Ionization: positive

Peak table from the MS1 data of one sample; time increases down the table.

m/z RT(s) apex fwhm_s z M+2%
270.315 167 9.0e4 86 - -
198.149 167 7.8e4 28 - -
224.091 167 5.3e4 15 - -
342.227 167 4.6e4 17 - -
112.087 169 2.5e5 70 - -
123.081 169 2.4e5 15 - -
140.034 169 1.6e5 17 - -
137.107 169 1.2e5 13 - -
279.116 169 1.1e5 50 - -
206.102 169 8.5e4 66 - -
248.113 169 7.9e4 26 - -
140.081 169 7.6e4 19 - -
167.027 169 6.9e4 15 - -
307.147 169 6.7e4 19 - -
267.170 169 6.6e4 32 - -
190.107 171 4.1e5 62 - -
247.166 171 3.6e5 96 - -
247.173 171 1.6e5 53 - -
484.211 171 1.1e5 21 - -
222.112 171 9.8e4 21 - -
434.195 171 9.5e4 23 - -
229.118 171 9.0e4 41 - -
360.202 171 8.5e4 15 - -
186.222 171 8.2e4 30 - -
240.142 171 8.2e4 41 - -
178.986 171 6.0e4 15 - -
283.104 171 5.7e4 26 - -
225.112 171 5.6e4 11 - -
195.113 171 5.4e4 15 - -
116.071 173 4.7e5 26 - -
139.050 173 2.8e5 24 - -
139.112 173 6.5e4 15 - -
112.076 173 5.0e4 9 - -
330.263 173 4.7e4 17 - -
190.053 173 4.5e4 13 - -
502.221 175 2.8e5 19 1 -
207.185 175 1.3e5 23 - -
237.160 175 1.3e5 45 - -
120.056 175 9.3e4 21 - -
102.067 175 7.8e4 34 - -
199.180 175 7.5e4 30 - -
227.102 175 6.3e4 21 - -
215.128 175 5.8e4 13 - -
232.190 175 4.8e4 17 - -
378.149 175 4.5e4 11 - -
196.064 177 4.5e5 26 - -
202.144 177 2.5e5 54 - -
176.128 177 1.5e5 30 - -
99.056 177 1.0e5 95 - -
244.190 177 7.0e4 54 - -
168.065 178 4.2e5 28 1 -
164.067 178 6.0e4 22 - -
258.079 178 5.8e4 26 - -
412.151 178 5.4e4 9 - -
110.060 178 5.2e4 17 - -
89.618 181 2.7e5 22 - -
218.084 181 1.0e5 34 - -
311.160 181 6.4e4 23 - -
162.112 181 4.9e4 10 - -
246.079 182 5.3e5 43 - -
239.139 182 4.6e5 41 - -
101.071 182 3.7e5 70 - -
127.062 182 3.6e5 73 - -
193.002 182 2.6e5 147 - -
150.055 182 2.0e5 21 - -
89.729 182 1.2e5 21 - -
212.111 182 9.8e4 30 - -
198.076 182 8.0e4 32 - -
121.088 182 7.6e4 38 - -
167.081 182 7.5e4 19 - -
194.048 182 7.4e4 34 - -
129.066 182 7.2e4 67 - -
298.310 182 6.3e4 28 - -
252.125 182 6.3e4 26 - -
206.092 182 5.8e4 13 - -
137.059 182 3.8e4 23 - -
190.144 184 2.6e5 38 - -
129.077 184 2.5e5 80 - -
121.040 184 2.2e5 23 - -
165.113 184 1.4e5 26 - -
140.082 184 7.9e4 17 - -
271.153 184 5.5e4 13 - -
88.076 186 7.5e5 68 - -
189.123 186 1.7e5 21 - -
123.081 186 1.7e5 9 - -
208.097 186 8.6e4 37 - -
116.107 186 7.7e4 54 - -
310.176 186 7.2e4 26 - -
332.170 186 7.2e4 13 - -
198.112 186 6.7e4 56 - -
297.181 186 6.0e4 19 - -
214.144 186 5.8e4 21 - -
186.076 186 5.7e4 26 - -
283.165 186 5.6e4 22 - -
231.134 188 5.8e5 24 1 -
171.139 188 1.4e5 13 - -
479.191 188 1.2e5 28 - -
121.088 188 1.0e5 9 - -
184.133 188 8.7e4 30 - -
139.988 188 8.4e4 38 - -
295.111 188 7.9e4 30 - -
195.076 188 7.4e4 41 - -
187.108 188 7.1e4 38 - -
119.086 188 6.5e4 26 - -
294.079 188 6.2e4 34 - -
224.139 188 5.6e4 23 - -
257.113 188 5.5e4 41 - -
95.061 190 7.3e5 21 - -
209.128 190 6.5e5 39 - -
172.146 190 4.3e5 18 1 -
497.181 190 3.9e5 19 - -
269.101 190 3.0e5 24 - -
136.112 190 2.1e5 17 - -
546.401 190 1.8e5 20 1 -
86.097 190 1.3e5 36 - -
113.071 190 1.2e5 58 - -
181.099 190 9.5e4 34 - -
471.190 190 8.8e4 32 - -
295.147 190 7.8e4 17 - -
400.226 190 7.4e4 8 - -
245.095 190 7.2e4 34 - -
219.134 190 7.0e4 47 - -
85.028 190 6.8e4 17 - -
231.083 190 6.6e4 15 - -
272.185 190 6.2e4 13 - -
168.069 190 5.8e4 58 - -
215.102 190 5.0e4 37 - -
76.076 190 4.1e4 11 - -
171.157 192 3.3e5 17 - -
88.113 192 1.5e5 67 - -
153.139 192 1.4e5 22 - -
170.969 192 8.3e4 15 - -
247.083 192 7.3e4 36 - -
72.081 192 6.7e4 11 - -
279.134 192 5.2e4 17 - -
114.092 194 4.8e5 51 - -
171.142 194 3.5e5 20 - -
158.081 194 2.8e5 63 - -
126.055 194 1.7e5 28 - -
299.196 194 1.5e5 41 - -
171.159 194 1.4e5 17 - -
166.097 194 1.3e5 100 - -
238.107 194 1.3e5 32 - -
211.116 194 1.1e5 34 - -
261.232 194 1.0e5 26 - -
102.067 194 7.9e4 19 - -
242.078 194 5.7e4 28 - -
243.134 194 4.5e4 28 - -
170.081 195 7.2e5 41 - -
197.128 195 9.7e4 43 - -
266.142 195 9.6e4 18 - -
498.184 195 8.0e4 18 - -
746.567 195 7.9e4 17 - -
112.076 195 6.5e4 15 - -
236.091 197 1.8e5 33 - -
218.027 197 1.3e5 60 - -
134.118 197 1.3e5 33 - -
226.127 197 1.2e5 32 - -
520.232 197 8.6e4 43 - -
171.162 197 6.8e4 15 - -
136.076 197 5.8e4 40 - -
104.107 199 2.7e5 24 - -
112.051 199 1.8e5 28 - -
123.081 199 1.7e5 13 - -
344.163 199 8.3e4 13 - -
199.096 199 7.6e4 15 - -
260.160 199 7.4e4 32 - -
234.077 199 7.3e4 32 - -
85.028 199 5.4e4 17 - -
162.984 199 5.1e4 22 - -
140.081 199 4.9e4 24 - -
95.061 201 7.0e5 10 - -
208.137 201 5.2e5 15 - -
264.243 201 2.1e5 19 - -
285.181 201 1.3e5 39 - -
128.071 201 1.0e5 54 - -
253.138 201 9.8e4 32 - -
251.077 201 9.2e4 17 - -
447.198 201 6.4e4 30 - -
131.162 201 5.3e4 34 - -
123.092 201 4.9e4 21 - -
156.991 201 4.9e4 19 - -
285.170 201 4.8e4 11 - -
212.102 203 7.3e5 47 1 -
150.112 203 1.8e5 11 - -
171.085 203 1.2e5 37 - -
226.082 205 3.8e5 39 - -
314.091 205 2.6e5 36 - -
209.013 205 1.7e5 84 - -
100.112 205 1.3e5 64 - -
242.113 205 9.1e4 30 - -
199.108 205 7.8e4 69 - -
198.149 205 5.6e4 39 - -
245.113 205 4.8e4 13 - -
144.065 207 5.8e5 9 - -
258.108 207 1.1e5 26 - -
163.112 207 7.1e4 23 - -
153.091 207 5.4e4 19 - -
296.100 207 4.1e4 21 - -
139.112 207 4.0e4 15 - -
188.164 208 4.1e5 78 1 -
74.061 208 3.7e5 7 - -
89.035 208 1.9e5 84 - -
161.136 208 1.8e5 33 - -
86.097 208 1.6e5 19 - -
216.069 208 1.4e5 41 - -
195.138 208 7.3e4 33 - -
252.098 208 6.5e4 21 - -
80.050 208 6.2e4 19 - -
173.128 208 6.1e4 21 - -
310.176 208 5.7e4 39 - -
185.081 208 5.7e4 39 - -
141.091 208 5.3e4 30 - -
120.056 208 5.1e4 19 - -
183.113 208 4.1e4 15 - -
134.027 210 7.4e5 24 - -
217.118 210 6.8e5 49 1 -
242.211 210 5.6e5 24 1 -
120.081 210 4.6e5 5 - -
154.044 210 1.7e5 69 - -
240.123 210 1.5e5 54 - -
89.618 210 1.2e5 9 - -
177.088 210 1.2e5 19 - -
230.158 210 9.4e4 13 - -
88.022 210 9.0e4 28 - -
199.144 210 7.2e4 13 - -
151.123 210 6.5e4 28 - -
171.101 210 4.1e4 17 - -
137.059 212 4.9e5 19 - -
464.206 212 4.9e5 34 1 -
152.047 212 4.8e5 97 - -
176.038 212 3.3e5 36 - -
240.196 212 2.8e5 30 - -
446.195 212 2.6e5 28 - -
221.149 212 1.7e5 43 - -
144.982 212 1.7e5 63 - -
227.067 212 1.4e5 48 - -
218.130 212 1.3e5 37 - -
146.980 212 9.6e4 48 - -
175.054 212 9.1e4 15 - -
105.043 212 8.9e4 105 - -
152.057 212 6.6e4 23 - -
255.159 212 5.6e4 15 - -
141.066 214 6.7e5 8 - -
210.043 214 1.7e5 17 - -
269.124 214 1.2e5 36 - -
87.056 214 1.1e5 41 - -
119.035 214 1.1e5 21 - -
85.028 214 1.0e5 13 - -
192.102 214 7.0e4 53 - -
207.124 214 6.4e4 37 - -
123.085 214 6.0e4 24 - -
347.149 214 6.0e4 13 - -
257.149 214 5.4e4 22 - -
90.055 216 1.7e5 92 - -
249.999 216 1.2e5 23 - -
148.043 216 9.6e4 30 - -
136.067 216 8.7e4 15 - -
176.128 216 7.6e4 30 - -
123.117 216 7.0e4 28 - -
256.300 216 6.9e4 31 - -
242.138 216 6.9e4 22 - -
269.138 216 6.2e4 35 - -
136.021 216 5.6e4 15 - -
248.185 216 5.5e4 15 - -
109.065 216 5.2e4 11 - -
126.066 218 2.4e5 32 - -
269.222 218 1.9e5 15 - -
227.175 218 1.6e5 11 - -
218.128 218 1.6e5 37 - -
117.066 218 1.6e5 50 - -
203.091 218 1.5e5 32 - -
175.108 218 1.3e5 37 - -
121.065 218 8.9e4 58 - -
271.092 218 8.4e4 33 - -
159.065 218 7.3e4 37 - -
160.062 218 5.8e4 11 - -
263.211 218 5.5e4 13 - -
252.178 218 4.7e4 22 - -
273.142 218 4.4e4 15 - -
141.102 220 4.2e5 135 - -
140.107 220 3.0e5 9 - -
100.076 220 2.6e5 62 - -
244.042 220 1.9e5 26 - -
199.180 220 1.6e5 15 - -
229.129 220 1.2e5 39 - -
85.028 220 1.2e5 24 - -
232.191 220 1.0e5 9 - -
139.988 220 8.9e4 31 - -
167.070 220 8.2e4 17 - -
241.227 220 7.9e4 9 - -
208.133 220 6.7e4 19 - -
86.061 220 6.7e4 37 - -
194.154 220 5.8e4 30 - -
147.076 220 5.4e4 30 - -
210.133 222 4.4e5 30 - -
97.076 222 1.4e5 13 - -
194.997 222 1.2e5 11 - -
242.158 222 1.2e5 56 - -
200.128 222 9.4e4 26 - -
245.149 222 9.2e4 10 - -
219.136 222 8.7e4 30 - -
196.064 222 7.9e4 13 - -
226.111 222 7.3e4 18 - -
172.080 222 6.7e4 26 - -
143.118 222 5.9e4 45 - -
302.159 222 5.7e4 18 - -
72.081 222 5.5e4 35 - -
182.048 223 5.7e5 26 1 -
116.084 223 3.8e5 13 - -
215.139 223 3.7e5 13 - -
253.227 223 1.9e5 26 - -
237.196 223 1.5e5 18 - -
70.066 223 1.5e5 8 - -
362.232 223 8.9e4 18 - -
142.123 223 8.0e4 39 - -
260.139 223 6.4e4 30 - -
120.056 223 6.3e4 24 - -
139.050 223 4.4e4 16 - -
325.153 223 4.2e4 13 - -
166.073 225 3.4e5 22 - -
251.175 225 2.4e5 35 - -
286.122 225 2.0e5 39 - -
84.396 225 1.6e5 35 - -
145.069 225 1.2e5 37 - -
165.102 225 1.1e5 20 - -
413.123 225 6.7e4 26 - -
272.185 225 6.1e4 35 - -
214.144 225 6.0e4 24 - -
133.134 225 4.2e4 15 - -
328.139 227 4.9e5 29 1 -
265.153 227 2.7e5 20 - -
310.128 227 1.1e5 37 - -
242.106 227 1.0e5 17 - -
86.951 227 9.7e4 22 - -
192.105 227 7.3e4 13 - -
139.060 227 4.6e4 13 - -
156.991 227 4.4e4 16 - -
229.154 229 5.4e5 46 - -
227.139 229 5.1e5 20 1 -
112.087 229 2.4e5 72 - -
88.051 229 1.6e5 86 - -
284.331 229 7.7e4 63 - -
271.085 229 7.1e4 15 - -
145.063 229 7.1e4 30 - -
139.018 229 6.7e4 26 - -
106.087 229 6.3e4 39 - -
109.102 229 5.7e4 7 - -
155.107 229 4.9e4 13 - -
190.068 231 5.2e5 20 1 43
315.191 231 2.0e5 22 - -
463.193 231 1.3e5 35 - -
126.022 231 7.8e4 27 - -
183.113 231 7.5e4 13 - -
159.076 231 7.0e4 20 - -
169.133 231 6.4e4 33 - -
162.112 231 5.9e4 31 - -
179.064 231 4.9e4 7 - -
248.170 231 4.6e4 26 - -
118.065 233 6.5e5 13 1 -
144.081 233 5.9e5 11 1 -
210.116 233 4.7e5 18 - -
201.123 233 3.5e5 18 - -
194.117 233 3.1e5 44 - -
175.152 233 1.6e5 32 - -
240.098 233 7.9e4 24 - -
195.088 233 7.7e4 26 - -
155.118 233 7.5e4 43 - -
120.085 233 7.5e4 11 - -
200.103 233 6.3e4 20 - -
132.066 233 5.8e4 30 - -
146.072 233 4.0e4 9 - -
171.076 234 5.4e5 32 - -
207.113 234 4.7e5 15 1 -
225.196 234 4.2e5 18 1 -
138.055 234 3.6e5 26 - -
214.091 234 3.4e5 102 - -
125.071 234 2.3e5 61 - -
167.083 234 2.1e5 11 - -
444.179 234 2.0e5 27 - -
166.079 234 1.9e5 11 - -
214.064 234 1.6e5 22 - -
143.081 234 1.6e5 31 - -
176.092 234 1.5e5 67 - -
121.078 234 1.1e5 18 - -
282.133 234 1.1e5 36 - -
237.160 234 8.6e4 35 - -
119.073 234 5.2e4 11 - -
179.107 234 4.4e4 13 - -
95.061 236 7.2e5 80 - -
103.055 236 3.1e5 20 - -
149.060 236 2.0e5 11 - -
131.049 236 1.7e5 11 - -
190.086 236 1.5e5 15 - -
107.049 236 1.1e5 13 - -
158.154 236 1.0e5 29 - -
295.149 236 9.5e4 13 - -
345.238 236 8.4e4 11 - -
232.118 236 5.6e4 17 - -
297.164 238 1.6e5 25 - -
